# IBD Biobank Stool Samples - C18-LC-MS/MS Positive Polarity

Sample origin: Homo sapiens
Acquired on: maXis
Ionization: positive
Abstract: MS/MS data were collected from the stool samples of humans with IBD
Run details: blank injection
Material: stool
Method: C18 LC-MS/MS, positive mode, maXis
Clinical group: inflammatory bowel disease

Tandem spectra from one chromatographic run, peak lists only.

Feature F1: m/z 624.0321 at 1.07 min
ProductMz,rel_int
622.0287,999
540.0048,114
477.9881,56
558.0139,45
393.9701,35
455.9869,34
475.9914,33
624.0312,24
415.9712,20

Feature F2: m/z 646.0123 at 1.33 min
ProductMz,rel_int
644.0059,999
355.1880,187
309.1818,125
117.9964,118
337.1728,116
385.2138,111
93.0801,109
295.1851,107
149.8547,106
487.1373,106
327.1490,102
357.2272,100
263.8782,99
509.1542,99
313.1948,92
305.1338,90
327.1771,90
646.0094,90

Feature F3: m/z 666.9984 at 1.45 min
ProductMz,rel_int
622.0284,999
540.0111,216
623.0275,163
477.9908,126
602.0217,109
511.7320,67
393.9880,66
476.0229,64
308.9507,63
387.1082,63
624.0276,63
151.1642,62
558.0563,60
378.0302,57
478.9853,55
355.1897,54
275.1620,53
416.9915,53

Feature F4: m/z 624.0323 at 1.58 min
ProductMz,rel_int
622.0292,999
540.0047,145
477.9881,57
558.0140,48
393.9691,37
475.9928,29
455.9867,28
413.9745,27
624.0322,22

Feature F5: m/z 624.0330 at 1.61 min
ProductMz,rel_int
622.0286,999
540.0045,115
477.9887,49
558.0151,46
475.9920,37
393.9710,30
624.0335,26
455.9854,24

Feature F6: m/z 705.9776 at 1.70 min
ProductMz,rel_int
644.0087,999
645.0164,392
705.9823,237
646.0216,151
602.0256,144
564.5458,118
256.7905,111
427.8256,108
682.9669,103
617.9401,101
640.0034,101
382.3090,100
150.1273,98
689.0374,96
375.2160,95
698.7502,95
162.9576,88
212.0549,88

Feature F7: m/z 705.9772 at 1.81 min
ProductMz,rel_int
644.0102,999
602.0195,267
645.0094,210
646.0108,148
705.9767,144
622.0264,120
253.0900,112
161.0500,95
312.8909,94
677.9791,87
313.2117,84
509.1500,84
669.0804,81
644.1640,78
160.9743,76
572.7225,76
335.1648,75
420.9342,75

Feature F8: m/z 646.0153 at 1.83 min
ProductMz,rel_int
644.0075,999
245.8254,106
603.0396,105
346.7962,101
271.0200,98
458.1146,98
329.1657,96
509.1590,93
370.2035,91
441.3591,88
436.1588,86
328.1963,85
487.9979,85
221.0433,83
321.2101,83
414.8230,83
373.9064,81
607.1224,81

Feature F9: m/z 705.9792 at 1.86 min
ProductMz,rel_int
644.0071,999
705.9814,295
645.0143,185
582.0059,106
603.0166,106
665.9786,104
602.0118,85
603.6549,75
433.1460,74
421.1178,72
420.8976,67
375.2183,66
579.3682,64
398.8983,63
620.0571,62
685.9847,62
451.0667,61
319.1951,60

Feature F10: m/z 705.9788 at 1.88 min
ProductMz,rel_int
644.0078,999
705.9850,275
645.0109,206
339.6960,96
646.0266,89
602.0219,78
282.9051,74
377.7830,70
426.9135,70
538.0154,70
435.1919,68
194.9820,67
84.9578,66
685.1402,65
240.1336,63
496.8770,63
643.8915,62
132.9639,61

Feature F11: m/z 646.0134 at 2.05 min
ProductMz,rel_int
644.0111,999
541.2109,140
396.2469,126
583.0438,122
105.0665,117
309.1541,115
348.8983,111
519.0925,109
465.5445,106
346.9184,100
137.1310,99
298.9126,99
448.9795,99
352.8562,97
403.8683,97
361.0959,91
471.4460,91
135.1157,90

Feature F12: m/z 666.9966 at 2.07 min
ProductMz,rel_int
622.0274,999
540.0020,186
623.0253,103
331.2137,99
168.9804,83
254.9211,78
666.9947,78
602.0212,77
476.8651,76
457.8425,73
572.8844,69
265.9457,68
473.9915,68
165.9605,67
478.0378,65
393.9789,64
405.2277,64
497.9811,64

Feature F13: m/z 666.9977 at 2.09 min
ProductMz,rel_int
622.0275,999
455.9891,114
540.0029,107
477.9954,99
335.9296,95
388.1418,86
602.0259,86
415.9697,76
623.0329,75
307.0155,74
491.1225,74
288.9350,73
421.3994,73
393.9640,72
469.8979,70
323.1278,69
461.3112,67
560.0120,66

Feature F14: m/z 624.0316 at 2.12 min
ProductMz,rel_int
622.0292,999
540.0052,135
477.9890,55
558.0153,48
393.9692,35
475.9918,33
415.9711,24
455.9865,24
413.9757,21
624.0341,20

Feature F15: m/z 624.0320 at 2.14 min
ProductMz,rel_int
622.0291,999
540.0048,134
477.9878,51
558.0165,44
393.9701,41
475.9939,32
455.9861,26
331.9538,23
415.9716,21
413.9757,20

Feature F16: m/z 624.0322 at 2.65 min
ProductMz,rel_int
622.0294,999
540.0043,122
477.9878,57
558.0159,48
393.9691,41
455.9854,34
475.9940,32
624.0333,26
413.9757,26
415.9709,22
541.0073,21

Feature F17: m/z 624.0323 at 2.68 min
ProductMz,rel_int
622.0292,999
540.0043,125
477.9880,59
558.0149,48
393.9702,42
475.9928,30
624.0322,29
455.9835,27
541.0079,25

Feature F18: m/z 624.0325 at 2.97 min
ProductMz,rel_int
622.0291,999
540.0049,111
477.9890,51
558.0153,39
475.9930,31
393.9700,26
624.0334,24
455.9863,24
413.9765,24
415.9708,22

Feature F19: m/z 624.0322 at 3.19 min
ProductMz,rel_int
622.0292,999
540.0055,115
477.9880,49
558.0150,35
393.9691,34
475.9930,34
455.9869,22
415.9705,21
413.9762,20

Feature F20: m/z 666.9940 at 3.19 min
ProductMz,rel_int
622.0269,999
227.9318,138
624.0200,121
207.9074,118
477.9814,118
434.9642,116
115.9585,114
482.9746,112
339.0628,110
331.2117,109
446.7418,109
475.9965,109
558.0101,109
250.0163,107
335.1941,105
383.2738,105
424.8669,103
627.2054,103

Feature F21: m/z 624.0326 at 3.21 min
ProductMz,rel_int
622.0291,999
540.0055,119
477.9882,55
558.0162,49
475.9928,34
393.9699,32
455.9857,30
624.0312,25
413.9772,22
415.9706,21
331.9522,21
289.9420,21

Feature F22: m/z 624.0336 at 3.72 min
ProductMz,rel_int
622.0294,999
540.0060,125
477.9874,46
558.0161,39
475.9921,32
393.9692,32
455.9866,25
624.0325,24
413.9760,22

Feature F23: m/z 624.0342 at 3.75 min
ProductMz,rel_int
622.0297,999
540.0052,121
558.0142,47
477.9891,45
393.9695,32
475.9930,28
455.9876,22
624.0317,22

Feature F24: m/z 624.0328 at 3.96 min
ProductMz,rel_int
622.0295,999
540.0056,118
477.9882,48
558.0157,35
393.9705,31
475.9926,31
455.9853,30
415.9709,28

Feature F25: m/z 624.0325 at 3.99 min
ProductMz,rel_int
622.0290,999
540.0051,132
477.9884,58
558.0161,55
393.9695,38
475.9928,34
455.9855,28
624.0306,27
415.9726,25
541.0075,21

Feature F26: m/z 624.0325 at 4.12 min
ProductMz,rel_int
622.0292,999
540.0050,122
477.9879,45
393.9690,36
558.0159,31
475.9905,30
624.0318,24
413.9771,23
455.9876,22
331.9527,20
415.9723,20

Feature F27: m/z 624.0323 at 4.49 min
ProductMz,rel_int
622.0287,999
540.0043,151
477.9877,59
558.0166,50
455.9863,37
475.9921,36
393.9699,32
624.0331,28
413.9754,27
331.9522,26
415.9717,26

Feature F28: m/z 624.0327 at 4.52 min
ProductMz,rel_int
622.0295,999
540.0057,123
477.9879,56
558.0145,43
475.9935,39
393.9698,33
455.9873,24
624.0341,23
541.0074,21

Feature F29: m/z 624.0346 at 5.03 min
ProductMz,rel_int
622.0290,999
540.0045,117
477.9886,54
558.0144,49
475.9933,43
393.9701,35
413.9741,30
455.9857,28
541.0071,25
624.0303,24

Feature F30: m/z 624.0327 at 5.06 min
ProductMz,rel_int
622.0291,999
540.0059,141
477.9887,60
558.0148,55
393.9702,43
455.9864,29
624.0334,28
475.9930,27
413.9751,24
415.9718,23

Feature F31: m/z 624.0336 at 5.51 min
ProductMz,rel_int
622.0287,999
540.0049,114
477.9876,55
558.0160,39
475.9924,33
393.9698,31
624.0354,25
331.9529,24
455.9858,23
413.9759,21

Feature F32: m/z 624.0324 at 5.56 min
ProductMz,rel_int
622.0297,999
540.0056,113
477.9893,48
558.0143,47
393.9703,40
475.9923,32
413.9756,25
455.9850,25
541.0060,25
624.0347,23

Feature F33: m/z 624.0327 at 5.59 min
ProductMz,rel_int
622.0289,999
540.0060,122
477.9894,52
558.0152,50
475.9924,37
393.9702,31
455.9872,29
624.0341,26
413.9749,22
541.0084,20

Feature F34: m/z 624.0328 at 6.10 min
ProductMz,rel_int
622.0294,999
540.0059,137
477.9881,57
558.0151,54
475.9938,45
393.9695,36
455.9868,30
331.9522,27
624.0323,27
415.9708,25
541.0091,22

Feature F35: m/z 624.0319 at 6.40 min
ProductMz,rel_int
622.0286,999
540.0046,121
477.9881,62
558.0151,41
475.9922,41
455.9847,40
393.9691,30
624.0327,29
413.9751,26
541.0068,21
415.9707,20

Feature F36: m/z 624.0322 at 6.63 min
ProductMz,rel_int
622.0291,999
540.0053,148
477.9894,75
558.0152,52
393.9710,41
475.9935,29
455.9862,28
624.0337,25
413.9753,25
331.9546,25
541.0074,21
415.9718,20

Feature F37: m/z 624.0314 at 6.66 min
ProductMz,rel_int
622.0292,999
540.0056,117
477.9886,57
558.0159,55
475.9924,32
393.9709,30
455.9873,29
624.0322,29
413.9765,21
351.9607,21

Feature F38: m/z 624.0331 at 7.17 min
ProductMz,rel_int
622.0292,999
540.0056,154
558.0140,54
477.9876,54
393.9716,37
475.9911,32
331.9523,29
455.9854,28
624.0339,27
415.9721,26
413.9750,26
541.0063,22

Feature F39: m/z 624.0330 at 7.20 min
ProductMz,rel_int
622.0291,999
540.0051,133
477.9880,54
558.0156,45
475.9930,37
455.9868,34
393.9693,30
413.9761,28
331.9514,26

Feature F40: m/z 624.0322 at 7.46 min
ProductMz,rel_int
622.0297,999
540.0061,137
477.9886,55
558.0154,54
393.9712,54
455.9868,29
413.9760,28
624.0333,27
475.9958,26
415.9732,22
541.0071,22

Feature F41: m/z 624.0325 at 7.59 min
ProductMz,rel_int
622.0288,999
540.0057,130
477.9890,58
558.0143,48
393.9689,42
475.9939,30
455.9857,29
413.9758,27
624.0319,26

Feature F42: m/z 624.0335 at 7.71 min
ProductMz,rel_int
622.0291,999
540.0054,139
477.9882,61
558.0161,51
475.9941,41
393.9700,40
415.9722,37
624.0325,34
455.9864,32
331.9556,26
413.9755,25
541.0075,23

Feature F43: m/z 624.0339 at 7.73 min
ProductMz,rel_int
622.0290,999
540.0042,134
477.9888,54
558.0170,53
475.9924,40
393.9710,34
455.9868,31
413.9756,24
624.0326,21

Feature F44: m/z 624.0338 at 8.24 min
ProductMz,rel_int
622.0290,999
540.0037,149
477.9880,57
558.0155,47
393.9698,43
475.9935,34
624.0312,32
413.9765,24
455.9882,24
331.9542,22
541.0068,21
351.9580,20

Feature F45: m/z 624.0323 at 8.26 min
ProductMz,rel_int
622.0295,999
540.0057,137
477.9892,64
393.9687,42
558.0156,40
475.9930,30
624.0331,29
455.9857,26
413.9771,24
331.9533,21

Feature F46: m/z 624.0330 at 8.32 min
ProductMz,rel_int
622.0289,999
540.0051,114
477.9880,59
475.9922,38
558.0156,37
455.9879,29
393.9688,26
413.9747,26
415.9734,23
624.0295,21

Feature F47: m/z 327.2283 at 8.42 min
ProductMz,rel_int
327.2269,999
145.1236,98
109.1042,94
267.1142,94
97.0688,91
124.0844,91
112.0829,89
169.0969,89
159.1187,87
300.1238,86
124.0999,84
161.0729,81
163.1431,81
186.2205,81
239.1339,81
228.1510,78
110.0489,75
317.1885,75

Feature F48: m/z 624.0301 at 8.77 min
ProductMz,rel_int
622.0296,999
540.0054,145
477.9873,66
558.0152,47
475.9927,44
393.9681,33
624.0325,30
455.9867,28

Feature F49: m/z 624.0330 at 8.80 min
ProductMz,rel_int
622.0292,999
540.0049,129
477.9877,63
558.0167,47
393.9703,39
475.9922,39
455.9860,32
415.9732,32
541.0088,29
331.9547,23
624.0334,23
413.9765,22

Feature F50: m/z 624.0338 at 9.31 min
ProductMz,rel_int
622.0290,999
540.0054,133
477.9883,61
558.0144,61
393.9694,50
475.9915,39
455.9870,39
624.0317,28
331.9517,23
415.9716,22
541.0044,21

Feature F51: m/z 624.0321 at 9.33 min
ProductMz,rel_int
622.0289,999
540.0059,135
477.9884,54
558.0162,47
475.9922,33
413.9767,29
393.9695,28
455.9872,27
624.0336,25
415.9726,21
331.9503,20

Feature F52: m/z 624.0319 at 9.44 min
ProductMz,rel_int
622.0292,999
540.0044,114
477.9879,46
558.0164,34
393.9694,31
475.9927,27
455.9863,25
624.0327,22
413.9764,22
415.9704,21

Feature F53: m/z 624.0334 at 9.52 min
ProductMz,rel_int
622.0289,999
540.0048,131
477.9890,64
558.0141,52
475.9925,37
455.9861,31
393.9686,31
413.9775,22
415.9716,22

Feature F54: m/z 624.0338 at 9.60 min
ProductMz,rel_int
622.0287,999
540.0060,149
477.9879,88
558.0164,57
475.9917,39
455.9864,32
393.9708,31
413.9764,28
415.9731,28
331.9530,26
541.0078,25
624.0328,21
353.9551,20

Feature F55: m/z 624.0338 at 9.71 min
ProductMz,rel_int
622.0290,999
540.0052,119
477.9897,52
558.0161,48
475.9924,36
393.9705,32
624.0333,28
455.9875,28
413.9756,25
415.9723,23
331.9523,23

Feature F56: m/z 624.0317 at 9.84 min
ProductMz,rel_int
622.0287,999
540.0052,160
477.9881,47
558.0150,47
455.9862,34
475.9931,33
624.0351,28
413.9769,24
351.9564,23
393.9692,23
415.9707,21

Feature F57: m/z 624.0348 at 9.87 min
ProductMz,rel_int
622.0288,999
540.0053,154
477.9893,71
558.0162,46
475.9918,37
393.9690,36
455.9865,35
413.9737,28
624.0308,25
331.9539,21
541.0093,21
415.9704,21

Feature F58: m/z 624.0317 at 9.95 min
ProductMz,rel_int
622.0285,999
540.0048,166
477.9877,63
558.0165,46
393.9705,35
475.9917,31
331.9529,29
455.9843,29
413.9746,26
624.0332,25

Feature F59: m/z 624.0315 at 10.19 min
ProductMz,rel_int
622.0289,999
540.0050,117
477.9889,64
558.0145,50
455.9860,37
475.9910,35
393.9687,28
331.9517,28
624.0317,24
415.9724,22

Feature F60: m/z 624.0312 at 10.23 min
ProductMz,rel_int
622.0293,999
540.0056,120
477.9883,55
558.0144,36
393.9708,34
455.9858,32
475.9918,32
624.0310,23
415.9713,21

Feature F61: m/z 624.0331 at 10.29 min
ProductMz,rel_int
622.0289,999
540.0040,149
477.9883,49
558.0155,48
455.9877,35
475.9933,35
393.9700,34
624.0328,25
415.9699,24
413.9749,23
331.9520,21

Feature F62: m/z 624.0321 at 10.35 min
ProductMz,rel_int
622.0291,999
540.0053,168
477.9883,57
558.0161,44
455.9850,33
475.9911,32
393.9718,29
415.9728,27
331.9527,27
624.0338,23
413.9775,21
541.0069,21

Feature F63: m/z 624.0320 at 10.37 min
ProductMz,rel_int
622.0288,999
540.0049,138
477.9878,57
558.0146,45
393.9695,41
624.0322,26
415.9724,26
475.9933,24
455.9852,22
331.9523,20

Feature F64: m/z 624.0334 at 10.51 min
ProductMz,rel_int
622.0287,999
540.0060,129
477.9881,52
558.0148,42
475.9931,39
393.9709,34
455.9861,28
415.9710,24
413.9776,23
331.9533,20

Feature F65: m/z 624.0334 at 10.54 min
ProductMz,rel_int
622.0289,999
540.0046,120
477.9875,60
558.0162,49
475.9915,45
455.9867,37
624.0314,34
393.9702,34
413.9749,20

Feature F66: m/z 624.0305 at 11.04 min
ProductMz,rel_int
622.0286,999
540.0058,127
477.9883,53
558.0140,47
475.9930,39
393.9707,35
455.9874,30
624.0356,29
413.9752,26
415.9715,20

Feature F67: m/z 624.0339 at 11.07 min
ProductMz,rel_int
622.0286,999
540.0049,128
477.9881,50
558.0157,44
393.9702,42
475.9923,39
455.9865,30
413.9761,28
415.9719,23
331.9538,21
624.0323,21

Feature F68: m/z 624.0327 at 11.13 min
ProductMz,rel_int
622.0289,999
540.0051,128
477.9876,53
558.0170,43
624.0338,31
331.9533,30
393.9700,30
455.9880,28
475.9922,25
415.9725,24
413.9762,21

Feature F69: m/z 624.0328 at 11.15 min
ProductMz,rel_int
622.0286,999
540.0044,156
477.9883,69
558.0143,54
393.9689,46
415.9707,36
475.9920,31
455.9874,30
331.9513,27
624.0321,24

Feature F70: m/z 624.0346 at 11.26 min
ProductMz,rel_int
622.0293,999
540.0062,132
477.9904,57
558.0149,51
455.9844,33
413.9758,33
475.9916,30
624.0327,26
393.9683,21

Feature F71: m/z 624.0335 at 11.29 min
ProductMz,rel_int
622.0302,999
540.0056,153
477.9887,61
558.0165,44
393.9708,35
475.9931,34
624.0316,34
455.9837,33
413.9764,28
351.9590,21
415.9733,20

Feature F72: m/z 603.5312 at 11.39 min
ProductMz,rel_int
603.5291,999
333.2766,344
142.0558,158
301.0062,153
334.2769,153
283.1029,147
184.8917,145
438.2917,139
325.2004,135
356.2065,131
294.0973,129
559.0536,129
268.8520,126
393.3288,126
222.7403,124
127.9896,122
263.1850,120
601.0215,118

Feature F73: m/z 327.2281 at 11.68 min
ProductMz,rel_int
327.2279,999
285.2781,248
303.2902,192
110.1032,176
256.2662,176
325.2105,176
158.1525,148
286.2773,138
109.1022,100
157.1267,99
201.1861,96
97.1022,93
145.1213,89
185.0966,89
229.8477,89
107.0811,86
173.0147,85
233.9037,84

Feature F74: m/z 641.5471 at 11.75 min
ProductMz,rel_int
641.5471,999
331.2596,186
343.2239,158
95.0835,138
280.3271,126
602.3430,122
246.8585,121
359.2153,117
500.9450,117
217.0369,115
578.6757,115
181.0945,114
316.1925,110
231.0668,108
397.2730,108
91.0700,106
290.1632,106
441.1595,106
